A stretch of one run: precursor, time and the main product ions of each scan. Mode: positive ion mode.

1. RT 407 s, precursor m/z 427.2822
strong (>30%): 427.283
weak (<5%): 82.937 85.026 103.040 121.101 144.105 151.153 167.034 172.130 180.014 184.070 185.168 201.088 206.127 242.062 243.993 271.871 287.953 306.072 326.205 336.317 341.137 343.211 385.150 396.711 422.006 425.269 425.370

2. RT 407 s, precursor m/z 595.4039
strong (>30%): 317.181 335.189
medium (5-30%): 318.183 336.191
weak (<5%): 104.107 122.060 141.113 172.041 259.191 279.147 287.075 301.202 317.102 317.241 318.042 319.193 333.178 337.185 339.184 348.899 353.200 358.203 359.255 446.462 447.309 453.306 458.799 577.332

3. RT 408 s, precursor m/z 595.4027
strong (>30%): 317.179 335.189
medium (5-30%): 318.185 336.193
weak (<5%): 95.085 104.106 158.082 172.096 173.051 184.073 245.102 295.164 316.999 317.131 319.179 335.104 337.187 353.153 353.191 358.202 377.249 429.205 529.266 534.755 544.337 585.227 592.469 593.450

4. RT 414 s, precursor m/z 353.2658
strong (>30%): 353.269
medium (5-30%): 314.210 351.255
weak (<5%): 104.108 109.091 112.028 123.115 134.993 145.099 149.017 151.015 167.024 169.021 184.075 226.051 233.147 233.231 237.140 239.093 303.181 313.212 331.187 331.399 332.220 336.226 338.063 345.243

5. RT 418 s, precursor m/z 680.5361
strong (>30%): 353.267
medium (5-30%): 350.259 350.762 354.270 515.398 515.900
weak (<5%): 112.028 223.048 231.144 331.216 351.261 516.399

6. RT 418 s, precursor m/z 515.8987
strong (>30%): 350.259 350.762
medium (5-30%): 112.028 121.034 131.001 223.048 231.144 313.199 331.217 351.262 352.254 370.766 387.243 405.248
weak (<5%): 109.099 114.026 122.037 297.912 313.273 332.235 341.301 351.758 371.273 388.238 389.235 392.263 512.843 515.904

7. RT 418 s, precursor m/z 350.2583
strong (>30%): 112.028 231.143 350.259
medium (5-30%): 121.029 131.004 149.011 167.021 223.046 313.208 313.273 331.216
weak (<5%): 95.094 96.085 97.101 113.026 114.025 123.114 174.056 179.070 233.136 239.217 239.241 297.212 301.352 314.212 318.194 332.211 348.653

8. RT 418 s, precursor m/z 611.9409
strong (>30%): 446.802 447.303
medium (5-30%): 125.000 184.074 240.102 291.165 299.672 331.217 447.807 506.355 507.361
weak (<5%): 104.105 185.085 210.965 241.102 254.985 282.167 293.169 300.175 313.204 353.266 437.803 446.743 448.286 448.802 487.274 508.364 546.359

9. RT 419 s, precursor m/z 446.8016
strong (>30%): 446.805
medium (5-30%): 107.088 112.987 125.001 154.939 180.962 182.971 184.072 198.967 227.822 228.978 240.091 273.102 281.125 292.019 295.198 299.678 300.175 325.176 331.216 365.197 377.352 383.207 386.361 395.277 433.261 445.258
weak (<5%): 359.252

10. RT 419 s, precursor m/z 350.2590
strong (>30%): 231.143 331.217 350.258
medium (5-30%): 112.027 121.032 122.033 131.001 149.010 223.053 232.147 313.204 313.273 314.211
weak (<5%): 85.098 86.009 102.026 111.118 112.995 123.122 190.051 239.232 249.159 303.234 312.234 314.279 332.226 335.204 342.735

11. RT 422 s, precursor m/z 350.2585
strong (>30%): 350.260
medium (5-30%): 112.027 231.141 240.148 313.209 313.271 331.218
weak (<5%): 84.012 99.117 131.003 149.010 151.139 164.058 167.024 197.067 216.194 223.038 223.056 230.289 239.236 257.256 295.196 314.204 314.277 315.292 331.280 332.226 333.759

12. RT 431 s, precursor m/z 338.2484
strong (>30%): 93.075 109.104 111.118 125.136 165.161 182.992 183.038 185.004 207.142 210.966 216.141 222.196 228.054 229.038 231.052 239.049 240.162 247.240 249.100 251.126 265.250 303.923 311.086 319.191 325.745 334.158 335.143 336.153

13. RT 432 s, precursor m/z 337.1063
strong (>30%): 337.107
medium (5-30%): 199.030
weak (<5%): 83.083 121.105 130.982 137.055 139.113 149.132 153.019 154.999 157.018 189.003 197.054 207.132 217.023 217.044 225.048 233.064 237.049 239.048 243.052 247.092 269.059 272.086 306.181 319.203 335.154 335.233

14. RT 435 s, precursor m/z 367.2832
strong (>30%): 367.282
medium (5-30%): 365.140 365.306
weak (<5%): 85.095 95.076 149.027 181.065 209.135 221.148 223.002 248.138 262.183 287.273 289.707 291.276 294.073 301.117 308.989 324.324 346.201 348.233 349.884 364.251 365.086 365.205

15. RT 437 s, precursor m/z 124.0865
strong (>30%): 124.087
medium (5-30%): 123.085 123.946 124.036

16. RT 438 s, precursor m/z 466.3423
strong (>30%): 156.021 294.311 295.318 312.349 341.693 425.273 448.307
medium (5-30%): 135.119 140.070 188.069 295.350 312.290 327.330 347.237 350.301 392.285 401.145 414.685 417.837 425.309 428.110 433.452 463.325 463.433

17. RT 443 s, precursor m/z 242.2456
strong (>30%): 242.247
medium (5-30%): 83.085 225.140
weak (<5%): 80.945 84.084 85.102 135.116 163.142 224.237

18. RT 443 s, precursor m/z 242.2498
strong (>30%): 242.250
medium (5-30%): 85.100 149.018
weak (<5%): 174.977 219.924

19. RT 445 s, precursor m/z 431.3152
strong (>30%): 431.312
medium (5-30%): 158.958 223.091 231.020 281.897 291.163 373.228 383.131 389.188 410.241 411.876 428.870
weak (<5%): 121.067 245.130 287.179 313.281 317.229 337.159 366.851 373.060 373.273 387.995 429.249 429.325 429.379

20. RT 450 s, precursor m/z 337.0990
strong (>30%): 212.992 291.889 308.893 312.216 320.171 331.215 332.199 333.250 335.223
medium (5-30%): 174.994 254.116 311.178 313.205 319.047

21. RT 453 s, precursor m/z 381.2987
strong (>30%): 381.298
weak (<5%): 85.100 131.000 132.995 140.979 145.006 166.996 184.063 189.003 195.044 197.002 199.029 203.028 219.033 243.070 245.157 269.113 307.195 328.859 337.171 338.187 339.184 340.212 341.157 357.189 359.170 361.188 379.280

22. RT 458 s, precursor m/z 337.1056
strong (>30%): 337.101
medium (5-30%): 216.176 258.079 335.226
weak (<5%): 174.988

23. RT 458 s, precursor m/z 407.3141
strong (>30%): 407.313
medium (5-30%): 131.082 155.005 184.073 191.010 219.206 264.281 305.146 357.224 360.327 361.325 385.728
weak (<5%): 138.068 287.748 325.206 337.072 339.224 405.172

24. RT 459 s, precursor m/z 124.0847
strong (>30%): 124.086
medium (5-30%): 116.972
weak (<5%): 115.943 117.956

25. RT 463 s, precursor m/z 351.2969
strong (>30%): 85.101 97.099 107.087 119.085 121.099 123.118 142.126 149.128 159.123 163.134 167.141 173.107 184.080 191.173 193.158 205.196 253.148 263.195 264.260 287.207 292.268 304.818 309.278 311.300 313.252 333.285 349.201 349.277

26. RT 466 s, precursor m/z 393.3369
strong (>30%): 393.338
medium (5-30%): 81.068 93.074 97.102 163.148 184.073 195.123 301.299 302.288 319.304 353.293
weak (<5%): 111.117 207.009 219.209 234.986 237.217 254.286 338.121 353.234 378.210

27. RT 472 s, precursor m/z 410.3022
strong (>30%): 283.265
medium (5-30%): 81.066 165.163 200.876 320.309 330.855 340.964 394.379 410.300
weak (<5%): 97.064 117.073 184.077 244.964 335.159 396.233

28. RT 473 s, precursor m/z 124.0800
strong (>30%): 95.081 102.951 115.968 116.975

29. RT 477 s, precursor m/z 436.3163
strong (>30%): 309.282 436.320
medium (5-30%): 310.282
weak (<5%): 123.073 181.077 182.891 182.977 184.883 205.023 278.006 280.093 290.291 307.947 309.228 311.294 337.715 361.295 378.218 388.860 417.392 434.149 434.247 434.787

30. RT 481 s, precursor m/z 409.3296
strong (>30%): 409.328
medium (5-30%): 131.032 179.018 294.245 302.828 407.321
weak (<5%): 203.099 238.073 359.264 367.310 368.310 383.769 394.253 407.132 407.198 407.240

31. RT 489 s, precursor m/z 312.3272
strong (>30%): 312.329
medium (5-30%): 83.084 139.110
weak (<5%): 85.100 97.097 110.101 153.128 180.874 198.895 251.909 252.883

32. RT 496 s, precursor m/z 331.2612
strong (>30%): 331.259
medium (5-30%): 80.945 162.909 189.007 264.228 269.863 287.976 308.900 326.904

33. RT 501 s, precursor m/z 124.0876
strong (>30%): 124.087
medium (5-30%): 123.091
weak (<5%): 123.070 123.960 124.050

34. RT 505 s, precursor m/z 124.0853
strong (>30%): 124.086
weak (<5%): 83.059 84.062 97.049 108.078

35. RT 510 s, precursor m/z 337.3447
strong (>30%): 81.069 337.345
medium (5-30%): 82.944 83.085 97.082 109.935 111.113 133.977 140.072 149.128 169.038 184.892 193.083 199.008 200.852 252.100 279.267 284.295

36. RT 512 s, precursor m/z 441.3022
strong (>30%): 441.299
medium (5-30%): 120.074 172.969 176.993 179.065 189.015 221.075 272.950 300.843 395.256 421.376 439.308 439.503
weak (<5%): 119.082 186.881 205.044 211.962 343.282 357.261 398.248

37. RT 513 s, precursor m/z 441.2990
strong (>30%): 441.301
medium (5-30%): 139.075 162.905 313.265 325.792 327.140 334.177 388.760 398.221 399.242 400.024 438.500 439.272
weak (<5%): 184.884 226.949 315.160 354.169 371.153 382.162 385.336 407.136 439.326

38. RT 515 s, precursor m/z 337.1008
strong (>30%): 337.104
medium (5-30%): 83.021 107.962 121.029 123.119 182.979 209.191 211.080 247.233 271.141 335.249

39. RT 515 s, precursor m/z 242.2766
strong (>30%): 85.064 145.014 182.897 184.886 214.113

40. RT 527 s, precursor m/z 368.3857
strong (>30%): 368.391
medium (5-30%): 90.975 129.054 144.140 184.891 260.726 285.299 324.271 366.324
weak (<5%): 159.112 176.170 212.205 224.996 241.941 243.208 301.799 320.860 340.345

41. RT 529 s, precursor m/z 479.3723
strong (>30%): 479.373
medium (5-30%): 80.949 126.062 140.071 142.127 158.964 161.016 162.907 190.894 216.917 226.955 228.227 241.993 269.876 274.275 284.812 291.015 309.291 314.101 314.953 342.771 343.129 343.219 344.720 362.775 439.318 476.363 477.023

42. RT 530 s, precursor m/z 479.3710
strong (>30%): 479.370
medium (5-30%): 90.976 352.803
weak (<5%): 80.948 132.087 139.149 141.073 190.904 200.952 256.267 263.269 295.875 306.178 320.810 350.802 354.377 382.375 390.333 409.156 410.748 436.666 440.297 446.352 476.390 477.310 477.411

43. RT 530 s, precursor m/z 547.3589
strong (>30%): 299.356 479.371 480.377
medium (5-30%): 184.884 217.083 226.877 243.945 247.042 264.028 273.105 298.342 310.854 320.208 389.375 397.296 421.803 430.832 471.300 476.715 479.258 493.452 503.155 507.053 514.486 524.911 545.306 545.377 547.366

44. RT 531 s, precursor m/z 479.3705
strong (>30%): 479.372
medium (5-30%): 107.968 109.882 130.123 153.109 162.911 170.026 174.934 201.893 208.767 226.957 236.242 237.107 255.249 262.256 279.195 282.815 284.297 302.823 311.124 341.327 342.783 346.790 353.797 361.002 362.870 420.235 432.378

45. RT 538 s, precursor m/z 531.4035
strong (>30%): 226.956 531.403
medium (5-30%): 90.975 101.070 167.033 184.995 190.900 229.153 242.840 279.053 282.279 283.250 294.939 303.227 320.893 323.258 336.943 346.797 346.865 352.791 385.774 402.959 414.910 446.704 473.296 499.388 529.330
weak (<5%): 153.071

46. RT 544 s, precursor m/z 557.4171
strong (>30%): 170.964 219.108 226.286 245.071 247.954 259.093 262.245 265.272 280.263 284.773 284.804 298.276 300.336 335.264 343.772 344.766 345.736 353.135 378.338 391.128 518.496 536.495 539.521 540.457 551.977 555.368 555.486 555.865

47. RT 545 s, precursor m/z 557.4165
strong (>30%): 557.418
medium (5-30%): 133.086 140.066 141.075 147.081 184.884 192.010 218.918 222.974 226.945 232.073 262.255 263.254 320.860 342.774 387.240 420.795 430.917 433.166 488.754 519.236 524.491 536.484 536.516 536.855 537.502 542.490 555.243

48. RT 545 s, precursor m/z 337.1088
strong (>30%): 337.105
medium (5-30%): 97.065 117.957 123.043 225.026 277.136

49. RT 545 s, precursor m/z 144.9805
strong (>30%): 121.966
medium (5-30%): 131.961 144.983
weak (<5%): 101.951 103.961 104.042 120.941 122.968 123.967 132.956

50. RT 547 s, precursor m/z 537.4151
strong (>30%): 537.413
medium (5-30%): 90.977 97.101 117.089 157.012 184.888 200.951 203.183 208.912 248.879 250.268 256.265 257.224 282.281 286.808 302.823 335.273 347.031 349.803 352.806 420.265 523.504 534.325
weak (<5%): 130.039 232.901 295.081 319.781 534.397

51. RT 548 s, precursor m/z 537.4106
strong (>30%): 537.410
medium (5-30%): 90.978 103.075 119.054 119.083 123.117 200.956 226.951 237.216 252.894 254.998 280.266 282.278 284.332 284.811 298.266 299.310 300.282 317.246 332.821 352.793 368.933 470.971 497.243 500.397 504.487 534.526 535.398

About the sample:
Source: Homo sapiens
Instrument: impact
Run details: time: day 12; clinical group: healthy; extract: ethanol-water (9:1); material: feces; method: C18 reverse phase, ESI positive, Maxis Impact HD
Title: Malawi Legume Study
MassIVE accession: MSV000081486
